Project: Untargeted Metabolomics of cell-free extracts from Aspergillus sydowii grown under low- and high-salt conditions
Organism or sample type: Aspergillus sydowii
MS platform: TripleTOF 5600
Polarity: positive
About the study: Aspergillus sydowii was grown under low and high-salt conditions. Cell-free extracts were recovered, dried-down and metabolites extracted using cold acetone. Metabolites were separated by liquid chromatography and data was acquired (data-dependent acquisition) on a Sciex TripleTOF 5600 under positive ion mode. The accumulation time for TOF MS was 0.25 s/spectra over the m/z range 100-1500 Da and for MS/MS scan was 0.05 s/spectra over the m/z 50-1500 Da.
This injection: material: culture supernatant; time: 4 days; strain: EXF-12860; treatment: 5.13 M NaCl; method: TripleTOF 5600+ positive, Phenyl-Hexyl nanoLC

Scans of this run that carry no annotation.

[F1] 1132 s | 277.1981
mz,intensity
75.0300,35
91.0502,59
117.0720,188
135.0608,56
157.1041,39
191.1238,47
217.1389,999
217.1788,40
219.0368,76
219.1553,553
221.1209,41
235.1683,73
236.1642,42
277.1943,323

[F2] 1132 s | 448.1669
mz,intensity
149.0613,13
162.0341,55
224.0558,20
260.0111,12
336.0373,108
341.0340,25
342.0095,47
343.0184,143
344.0185,229
375.0879,17
392.1034,999
432.0351,12
432.0879,45
448.1637,354

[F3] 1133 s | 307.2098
mz,intensity
91.0523,25
117.0375,67
135.0648,34
187.0986,98
217.1426,916
219.1553,999
237.1552,15
245.1693,199
247.1865,306
249.0717,21
265.2009,624
271.1792,32
291.1756,44
307.2135,621

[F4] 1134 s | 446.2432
mz,intensity
60.0569,27
73.0478,43
147.0646,81
148.0685,40
149.0452,22
207.0316,22
208.0358,26
325.9897,37
338.1536,18
341.0202,280
342.0188,999
360.0313,55
387.2043,20
430.0941,224

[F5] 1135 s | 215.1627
mz,intensity
71.0534,115
98.9750,25
109.0999,187
127.0051,21
127.0356,42
127.1111,999
129.0056,14
139.1082,58
155.1471,46
157.0226,16
159.0312,31
161.1330,94
197.0816,35
215.1645,335

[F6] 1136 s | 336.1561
mz,intensity
123.1213,29
124.1124,116
133.0611,15
136.0527,500
162.0690,52
208.0638,39
216.0539,58
218.1320,26
242.1393,193
255.2166,7
290.1100,82
295.1614,8
307.0878,31
336.1607,999

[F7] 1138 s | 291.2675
mz,intensity
95.0916,49
109.1000,99
135.1154,48
137.1327,83
149.1379,61
163.1452,72
163.1635,60
177.1658,106
191.1759,110
203.1796,76
217.1988,65
273.2549,244
273.2703,64
291.2644,999

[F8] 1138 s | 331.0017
mz,intensity
80.9760,23
98.9857,999
174.9924,539
175.0153,84
176.9916,918
178.9979,51
252.9992,435
253.0126,122
254.9803,61
255.0013,468
331.0052,313

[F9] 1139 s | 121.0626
mz,intensity
57.0726,77
59.0493,30
61.0291,12
61.0534,16
61.0691,36
75.0468,28
80.0342,9
93.0696,20
121.0650,999

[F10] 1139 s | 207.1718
mz,intensity
63.0462,22
91.0579,20
111.1162,53
121.0089,19
123.1151,30
133.0645,18
133.1006,39
137.0961,26
147.1198,27
149.0429,36
149.1317,33
189.1613,118
189.1730,23
207.1748,999

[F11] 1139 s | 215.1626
mz,intensity
71.0484,75
89.0577,95
98.9758,56
99.1134,11
109.1003,314
127.1112,999
142.0034,40
157.0227,182
157.1217,14
192.0233,15
197.1015,63
197.1576,63
215.1649,476

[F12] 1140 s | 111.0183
mz,intensity
55.0571,104
57.0733,36
67.0532,16
69.0709,999
69.9939,21
77.0431,20
83.0853,84
90.0284,33
91.0550,45
93.0704,87
111.0210,16

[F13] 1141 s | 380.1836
mz,intensity
123.1167,25
124.1092,64
136.0522,397
145.0531,14
162.0726,27
166.1245,29
218.1316,31
286.1682,133
292.0464,13
307.0692,20
339.1189,24
362.2018,14
362.2340,14
380.1862,999

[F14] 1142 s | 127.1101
mz,intensity
57.0400,14
57.0748,44
67.0573,65
71.0515,79
71.0911,21
81.0706,40
83.0377,23
83.0850,17
85.0649,73
99.9458,57
100.9601,26
109.0623,76
109.0996,369
127.1123,999

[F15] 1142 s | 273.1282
mz,intensity
111.1174,23
190.9883,30
215.0615,32
273.1309,999

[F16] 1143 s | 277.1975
mz,intensity
75.0276,38
91.0544,63
93.0393,45
117.0741,236
129.0680,36
149.0190,38
149.0787,57
159.1151,63
177.1127,33
203.1409,36
217.1435,999
219.1552,407
221.1138,42
235.1700,39

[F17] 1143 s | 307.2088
mz,intensity
91.0544,47
117.0399,50
149.0748,53
159.1254,31
217.1429,999
219.1570,763
231.1543,47
237.1691,38
243.1732,39
245.1756,169
247.1909,305
261.1453,40
265.1995,405
307.2133,392

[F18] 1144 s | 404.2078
mz,intensity
81.0369,24
105.0699,999
119.0502,86
121.0629,492
129.0551,82
147.0683,192
267.1228,313
267.1360,54
387.1687,530
387.2161,156

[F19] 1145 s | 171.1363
mz,intensity
57.0735,88
69.0713,391
83.0847,216
89.0723,66
97.0641,69
97.1035,209
125.1307,198
126.9525,168
135.1162,299
138.9776,186
153.0894,181
153.1268,999
153.1483,65
156.0903,102

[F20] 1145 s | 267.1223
mz,intensity
109.1023,62
121.0637,287
165.0931,76
179.0550,136
179.1183,69
181.0721,90
219.1402,682
220.1629,69
221.0857,202
221.1562,999
247.1793,291
249.1317,248
249.1812,346
250.9718,129

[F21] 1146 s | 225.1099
mz,intensity
55.0210,71
81.0704,113
105.0348,57
126.9619,44
137.1309,46
138.9644,46
151.0308,38
167.0622,36
179.0294,60
183.1134,83
183.9642,140
193.0003,39
209.0291,510
225.1114,999

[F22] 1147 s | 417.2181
mz,intensity
91.0525,38
107.0814,25
117.0730,26
119.0858,999
120.0890,580
121.0908,241
135.0786,106
136.0815,116
137.0890,37
235.1483,61
282.9986,54
355.0757,120
399.2242,127

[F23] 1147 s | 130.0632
mz,intensity
60.8971,11
61.0299,299
69.0710,11
70.0760,19
86.1079,21
89.0600,999
100.9584,23
112.1215,68
128.0428,15
130.0648,724

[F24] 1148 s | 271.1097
mz,intensity
57.0732,129
119.0867,108
135.0836,229
159.1390,125
160.0478,567
197.1354,139
211.1581,240
213.2192,145
227.0827,982
229.2165,999
253.1758,145
253.1926,105
253.2040,216
271.1138,586

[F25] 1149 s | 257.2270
mz,intensity
135.0846,32
135.1191,28
139.1481,53
145.1219,143
147.1159,43
153.0399,30
161.1316,53
169.1537,29
175.1492,63
201.1647,38
228.0885,36
229.2099,43
239.1640,37
257.2287,999

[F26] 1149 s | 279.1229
mz,intensity
57.0716,13
149.0229,999
165.0927,13
201.0490,12
205.0863,119
217.1433,14
219.1546,33
221.1539,47
261.2007,14

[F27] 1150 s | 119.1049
mz,intensity
56.9024,26
57.0716,96
59.0509,999
60.0564,36
61.0566,50
63.0442,69
63.0501,12
73.0677,88
78.0211,10
91.0564,110
119.1068,41

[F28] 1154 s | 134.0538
mz,intensity
59.0502,59
70.0648,64
70.0693,128
88.0757,999
89.0576,353
89.9403,255
93.0300,185
93.0934,685
98.9751,200
102.9669,78
105.9521,118
111.0236,40
115.9639,124
134.0511,678

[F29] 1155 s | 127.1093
mz,intensity
57.0359,55
57.0740,35
67.0570,73
69.0694,28
71.0502,48
73.0669,31
81.0673,27
85.0663,64
85.9365,12
98.9596,13
100.9570,40
109.1014,441
117.9546,94
127.1110,999

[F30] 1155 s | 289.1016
mz,intensity
89.0605,560
129.0737,197
165.1264,167
171.1386,340
173.0125,541
185.0417,177
197.0797,243
207.1745,249
242.9236,203
247.8810,205
271.0808,285
271.2021,999
271.2328,428
289.0998,368

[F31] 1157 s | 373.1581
mz,intensity
73.0475,54
75.0451,13
266.9998,88
268.0013,58
268.9985,414
270.9750,28
283.0510,30
287.0107,31
341.0410,21
355.0772,37
356.0770,12
357.0694,999

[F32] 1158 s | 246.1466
mz,intensity
94.0650,253
111.0466,571
146.0581,504
158.0932,742
186.0932,462
187.9800,178
202.0552,999
204.0963,533
204.1072,223
204.9858,149
205.0589,435
211.0511,227
211.0921,189
228.1451,590

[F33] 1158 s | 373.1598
mz,intensity
73.0477,50
75.0446,11
266.9997,102
267.9987,60
268.9977,460
270.9781,30
283.0497,34
285.0108,11
287.0074,18
341.0431,11
355.0706,38
356.0724,14
357.0695,999
373.1653,156

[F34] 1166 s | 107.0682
mz,intensity
61.0305,999
61.0521,22
61.0666,44
77.0354,20
79.0562,66
89.0596,168
91.0579,14
107.0704,82

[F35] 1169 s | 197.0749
mz,intensity
105.0338,633
119.0490,442
121.0985,377
123.0015,858
137.0978,401
139.1149,539
141.0909,999
151.0345,785
151.1505,523
155.9749,706
169.0465,270
179.0624,417
179.1445,681
179.1814,514

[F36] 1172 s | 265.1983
mz,intensity
91.0548,46
99.0611,16
117.0694,34
119.0851,12
149.0756,45
187.0888,30
217.1404,956
217.1661,22
219.1558,999
237.1660,28
245.1702,326
247.1861,139
247.2055,31
265.1960,236

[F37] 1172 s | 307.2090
mz,intensity
91.0541,44
119.0956,21
135.0636,56
149.0734,44
187.0901,26
215.1358,21
217.1407,999
219.1563,748
237.1746,82
245.1749,170
247.1906,211
248.0152,30
265.2010,440
307.2109,624

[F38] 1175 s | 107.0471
mz,intensity
61.0300,999
61.0517,11
61.0650,30
79.0533,79
89.0601,154
89.0966,12
107.0490,206

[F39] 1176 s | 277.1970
mz,intensity
75.0263,70
87.0607,12
91.0556,37
93.0392,66
117.0722,357
129.0670,24
135.0599,82
157.1010,26
159.1088,20
217.1402,999
219.1555,424
235.1780,24
237.1613,24
277.1964,248

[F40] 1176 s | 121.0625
mz,intensity
57.0718,34
61.0304,20
61.0533,15
61.0671,50
65.0358,12
93.0697,113
103.0567,5
103.0768,5
103.0861,10
121.0643,999

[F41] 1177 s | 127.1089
mz,intensity
57.0728,20
85.0611,223
109.0651,196
109.1014,322
127.1127,999

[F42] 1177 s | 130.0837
mz,intensity
61.0294,248
73.0676,16
89.0595,999
89.9813,14
90.8587,14
112.1255,53
112.1372,12

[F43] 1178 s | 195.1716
mz,intensity
121.0089,76
121.1057,83
137.0579,81
149.0207,169
149.0318,71
149.0573,136
153.0502,105
163.0327,71
163.0771,144
167.0688,460
177.0823,65
177.0939,218
177.1635,999
195.1724,712

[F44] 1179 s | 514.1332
mz,intensity
169.9667,326
189.9563,182
199.9758,140
245.9815,311
248.0127,674
261.0210,999
262.0307,172
274.0303,574
278.0275,253
304.0433,254
334.0515,243
380.0746,146
468.1198,163
468.1457,221

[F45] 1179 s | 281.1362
mz,intensity
69.0329,141
83.0524,41
91.0398,113
107.0896,76
111.0455,48
119.0852,25
129.0564,141
135.0842,999
147.0702,185
223.0584,67
240.0770,35
263.1572,55
265.0109,37
281.1394,483

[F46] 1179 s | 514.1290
mz,intensity
169.9673,342
199.9772,145
245.9829,395
248.0128,688
261.0242,999
274.0333,497
276.0506,127
302.0355,139
304.0356,250
324.0781,144
334.0486,269
380.0633,126
438.1180,144
468.1475,157

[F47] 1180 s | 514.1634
mz,intensity
169.9653,343
189.9603,130
199.9879,136
245.9808,325
246.0054,125
248.0113,725
261.0234,999
274.0306,665
278.0226,308
291.0301,130
304.0424,240
334.0608,211
380.0660,215
468.1401,320

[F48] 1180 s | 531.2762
mz,intensity
69.0346,20
111.0401,30
119.0849,999
133.0647,230
135.0797,47
151.0753,35
243.0923,51
261.1188,46
263.1301,205
279.1324,54
307.1192,57
397.2068,81
397.2223,24
411.1801,99

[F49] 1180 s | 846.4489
mz,intensity
69.0358,13
119.0847,572
129.0520,12
129.0597,14
133.0621,22
135.0806,176
147.0649,42
199.1174,15
281.1369,170
295.1091,27
397.2042,40
415.2146,999

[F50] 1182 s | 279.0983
mz,intensity
57.0726,12
119.0777,10
135.0810,15
149.0231,999
201.0470,16
205.0865,121
217.1420,15
219.1401,19
219.1601,19
221.1536,49
227.0888,16
279.0982,629

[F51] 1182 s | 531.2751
mz,intensity
91.0546,50
119.0858,999
133.0640,201
135.0762,24
225.0880,35
237.1793,22
243.0961,22
243.1092,82
261.1133,42
263.1322,169
307.1132,55
411.1730,40
411.1953,40
531.2701,67

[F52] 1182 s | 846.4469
mz,intensity
119.0852,740
129.0557,25
133.0651,14
135.0809,218
147.0612,21
199.1074,11
263.1305,15
281.1397,204
295.1215,45
397.1876,14
397.2170,10
415.2139,999

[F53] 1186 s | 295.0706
mz,intensity
133.0647,556
165.0884,607
203.1006,246
207.0297,608
207.1436,170
207.1785,229
221.1175,487
237.1452,511
239.1294,464
249.1748,187
259.1734,461
277.1805,999
277.2085,893
295.0674,156

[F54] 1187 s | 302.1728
mz,intensity
106.0844,60
123.1174,169
125.0978,52
165.0674,68
173.0157,31
197.0945,123
225.0938,999
249.1839,37
256.1338,37
261.0537,19
267.1962,134
286.0378,40
286.0545,40

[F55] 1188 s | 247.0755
mz,intensity
71.0865,39
91.0532,51
119.0865,28
155.0168,193
158.9744,73
159.1159,34
161.1318,36
189.1679,39
206.0309,33
229.1523,31
229.2011,58
245.1678,80
245.1913,30
247.0793,999

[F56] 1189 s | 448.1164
mz,intensity
73.0482,42
147.0644,70
149.0559,51
208.0410,41
327.9784,27
328.0060,43
341.0346,52
342.0202,366
343.0193,416
344.0171,999
362.0437,68
430.1006,99
432.0889,229
432.1111,25

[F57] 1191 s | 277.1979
mz,intensity
59.0319,12
73.0463,31
75.0279,27
91.0519,28
117.0718,221
135.0602,42
149.0735,49
189.1065,12
213.1138,52
217.1216,10
217.1420,999
219.1563,623
277.1971,260

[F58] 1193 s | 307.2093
mz,intensity
117.0335,35
127.0969,36
135.0550,34
149.0763,75
189.2123,19
217.1402,999
219.1550,641
231.1570,63
237.1582,63
245.1741,232
247.1853,235
265.1964,402
289.2170,31
307.2059,429

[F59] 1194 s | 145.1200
mz,intensity
57.0337,19
71.0490,34
87.0449,44
98.9750,17
100.9661,56
103.0725,39
103.9511,22
103.9584,46
104.0048,17
109.1002,40
117.0881,105
127.1128,126
128.9519,19
145.1210,999

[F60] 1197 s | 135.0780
mz,intensity
59.0505,11
61.0299,322
89.0599,999
107.0830,27
135.0800,217

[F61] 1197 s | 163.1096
mz,intensity
89.0603,59
101.0981,16
105.0729,13
106.9959,11
117.0824,38
119.0821,12
121.0673,34
123.0788,57
131.0488,42
135.0793,112
135.1164,13
145.0613,12
147.0770,34
163.1113,999

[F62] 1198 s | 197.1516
mz,intensity
89.0628,49
95.0889,82
105.0338,106
119.0865,44
123.0046,117
123.0803,58
137.0984,54
139.1146,82
141.0899,102
151.0366,122
155.9714,130
179.0650,132
179.1439,118
197.1522,999

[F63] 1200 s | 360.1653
mz,intensity
83.0504,481
84.0437,421
86.0593,397
123.1179,999
125.0917,669
170.1165,490
185.0495,520
271.2555,401
272.2796,373
273.1154,460
301.1299,500
301.1447,332
319.1082,683
360.1623,594

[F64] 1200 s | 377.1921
mz,intensity
56.0512,77
84.0456,301
86.0618,153
107.0823,98
115.0384,84
123.1168,253
125.0974,587
139.1101,223
159.0330,79
170.1195,999
220.0447,93
304.1143,82
321.1058,169
377.1916,517

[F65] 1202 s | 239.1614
mz,intensity
91.0549,15
99.0548,16
105.0330,16
123.0065,13
193.0361,11
219.1419,159
221.0819,23
221.1035,6
221.1516,90
221.1769,41
223.0768,23
239.1617,999

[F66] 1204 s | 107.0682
mz,intensity
59.0514,12
61.0303,999
61.0660,23
78.0234,11
79.0559,64
89.0607,175
89.0939,23
107.0709,81

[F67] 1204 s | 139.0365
mz,intensity
55.0570,65
57.0718,39
69.0350,48
69.0710,69
81.0681,36
83.0862,339
93.0756,23
97.0620,27
97.1004,20
98.9609,20
121.0284,760
121.0624,17
121.1021,126
139.0381,999

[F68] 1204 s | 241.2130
mz,intensity
85.1059,106
97.1006,113
125.0951,128
139.0650,90
141.9599,182
155.1058,95
163.1429,146
205.1679,55
207.0222,110
207.0324,340
211.1524,55
223.0633,999
223.2077,114
241.2158,770

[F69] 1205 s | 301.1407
mz,intensity
127.0045,33
189.1240,39
201.1815,34
207.0446,29
213.2270,54
243.2301,31
255.1313,63
255.1730,62
255.2065,36
283.0521,123
283.0992,57
283.1604,49
285.0504,277
301.1428,999

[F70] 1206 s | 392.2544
mz,intensity
57.0720,33
149.0257,46
150.0330,17
207.1200,63
224.1404,47
226.0540,21
290.1914,60
302.1291,15
305.0952,20
308.2002,996
357.0626,16
359.0555,21
374.2455,811
392.2563,999

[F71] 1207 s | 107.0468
mz,intensity
61.0302,999
61.0507,13
61.0643,29
79.0552,61
87.0275,11
89.0609,173
107.0488,680

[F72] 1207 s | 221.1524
mz,intensity
57.0698,42
111.0811,73
121.0619,43
137.0983,57
151.0839,93
153.0904,96
165.0898,228
165.1123,29
175.1421,127
179.1061,30
193.1561,371
203.1371,35
219.1323,36
221.1498,999

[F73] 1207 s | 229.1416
mz,intensity
95.0880,131
117.9454,97
129.0541,194
141.0899,234
146.9521,109
182.9634,291
183.1376,194
187.9951,430
193.1296,150
211.0963,195
211.1334,448
211.1516,235
211.1697,117
229.1430,999

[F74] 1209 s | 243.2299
mz,intensity
57.0711,580
71.0850,683
85.0994,327
103.0744,305
155.1088,317
155.1431,384
185.1892,409
187.1490,317
197.0387,271
201.9953,428
209.0285,268
225.1422,521
225.1691,440
243.2316,999

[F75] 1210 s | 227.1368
mz,intensity
83.0860,122
97.1002,122
135.0827,440
135.1161,482
139.1108,177
149.1306,326
153.1276,510
160.0452,600
177.1281,418
186.0042,266
195.1362,226
209.1539,999
209.1942,176
211.0302,118

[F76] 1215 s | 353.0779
mz,intensity
57.0739,234
121.0990,342
137.0311,485
225.0031,621
225.0687,310
233.0438,316
239.0334,853
239.1674,427
259.0744,999
265.0496,674
277.1743,517
293.1113,531
335.1043,568
335.2729,569

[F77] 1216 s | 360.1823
mz,intensity
195.0686,112
255.1202,256
256.1298,256
269.9300,132
272.2710,330
273.1162,99
297.0776,138
301.1378,999
318.9851,107
319.0874,107
319.1035,286
324.0158,473
342.0148,111
360.1869,228

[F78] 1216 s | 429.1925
mz,intensity
73.0522,25
105.0697,125
133.1024,57
167.0793,23
207.0421,25
208.9675,17
323.0219,31
341.0188,999
341.0527,32

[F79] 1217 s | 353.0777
mz,intensity
71.0871,344
119.0860,148
137.0246,318
219.1532,604
236.8515,209
237.0611,838
265.0444,221
293.1011,931
335.0366,996
335.2381,498
337.1161,999

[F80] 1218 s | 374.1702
mz,intensity
60.0578,36
73.0481,49
74.0498,17
149.0569,19
268.0011,101
268.9986,174
269.9979,325
271.9847,18
283.0576,22
284.0516,33
288.0139,25
356.0729,80
357.0725,41
358.0713,999

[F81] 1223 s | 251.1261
mz,intensity
121.0275,333
139.0391,999
149.0226,951
163.0852,58
177.0556,458
191.1457,58
205.0950,82
205.1430,43
215.1241,57
217.1428,357
219.1590,319
233.1356,203
235.1143,55
251.1276,261

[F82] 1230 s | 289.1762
mz,intensity
89.0593,41
171.1397,18
173.0133,11
201.0881,999
243.0681,11
259.1293,111
271.1882,16

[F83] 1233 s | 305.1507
mz,intensity
129.1319,66
135.0857,53
141.0301,58
189.1284,182
217.0655,999
217.1391,357
217.1511,133
219.1541,86
229.0777,88
259.2073,62
259.2386,78
287.1840,99
287.2343,66
305.1523,604

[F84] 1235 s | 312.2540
mz,intensity
57.0755,58
163.1407,78
184.0000,83
208.0245,264
220.1559,90
222.0852,696
225.1109,91
229.2273,254
249.1679,96
249.1852,232
271.0830,100
271.2662,999
284.1800,77
294.2121,374

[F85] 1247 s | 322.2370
mz,intensity
158.9745,438
188.0161,289
188.9840,921
189.0029,290
218.8889,294
234.0168,949
248.1725,235
276.1259,371
276.1584,248
278.0738,331
281.0513,999
281.1183,250
305.2237,434
307.0700,435

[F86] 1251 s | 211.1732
mz,intensity
83.0865,115
91.0541,54
105.0332,53
129.1015,90
137.9625,58
141.0919,38
153.1303,95
155.0903,40
165.1376,55
169.0640,40
175.1427,42
178.9973,48
193.1056,51
211.1745,999

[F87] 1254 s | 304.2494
mz,intensity
111.1175,932
175.0223,123
185.1248,175
185.1536,233
199.1710,936
212.8535,156
213.1454,999
218.8674,179
232.1388,152
235.1113,164
256.2647,137
259.1872,252
267.9047,362
304.2494,186

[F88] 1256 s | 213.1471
mz,intensity
69.0714,181
83.0862,121
97.1002,181
111.1176,999
125.9867,122
139.1111,291
155.1409,151
157.1002,127
157.1224,661
177.1614,148
185.1163,651
185.1534,802
195.1379,233
195.1736,118

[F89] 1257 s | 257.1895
mz,intensity
57.0717,19
71.0864,23
83.0855,16
139.1457,36
145.1218,219
163.0743,26
198.9983,20
199.2072,22
211.1651,16
215.8892,21
216.0403,15
227.1394,16
239.1835,32
257.1906,999

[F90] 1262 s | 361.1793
mz,intensity
185.0511,325
185.0810,326
217.1422,353
273.1571,494
273.2171,330
299.1282,276
302.1396,520
303.1177,417
305.0835,696
315.0825,496
315.1867,425
319.1496,285
320.1067,999
343.2294,591

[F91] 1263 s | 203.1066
mz,intensity
89.0654,81
115.1122,144
129.0717,340
139.1115,85
143.0882,80
143.9959,227
145.1229,92
147.0784,116
156.9976,72
157.0161,108
157.1241,122
161.0972,430
161.9675,159
203.1078,999
